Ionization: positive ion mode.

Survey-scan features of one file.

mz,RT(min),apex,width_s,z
102.135,8.35,4.1e0,16,-
109.114,8.35,4.1e0,16,-
187.935,8.37,2.2e1,14,-
101.073,8.37,1.6e1,6,-
109.976,8.37,1.4e1,5,-
260.900,8.37,8.1e0,13,-
154.976,8.38,2.5e1,18,-
234.115,8.40,3.1e1,9,-
119.964,8.40,1.4e1,4,-
297.105,8.42,1.3e1,12,-
112.525,8.42,8.2e0,13,-
111.974,8.42,7.2e0,10,-
181.131,8.43,3.0e1,8,-
117.938,8.43,9.7e0,10,-
113.025,8.43,8.1e0,8,-
102.973,8.43,5.5e0,9,-
109.974,8.45,1.8e1,14,-
111.525,8.45,1.3e1,8,-
149.997,8.45,6.2e0,14,-
235.119,8.45,5.1e0,11,-
281.078,8.47,8.1e0,13,-
182.139,8.47,8.1e0,6,-
155.976,8.47,6.9e0,13,-
158.165,8.47,6.1e0,9,-
114.973,8.48,2.3e1,12,-
101.083,8.48,1.2e1,7,-
171.161,8.48,1.0e1,8,-
110.982,8.48,6.4e0,11,-
182.978,8.50,2.6e1,15,-
119.967,8.50,1.4e1,10,-
391.313,8.50,1.0e1,8,-
409.014,8.52,4.1e0,7,-
135.979,8.54,2.1e1,7,-
302.868,8.55,1.1e1,8,-
157.002,8.55,9.9e0,11,-
108.522,8.57,9.1e0,22,-
116.958,8.59,5.4e0,7,-
186.000,8.60,1.3e1,9,-
266.893,8.60,4.1e0,8,-
243.900,8.64,2.2e1,31,-
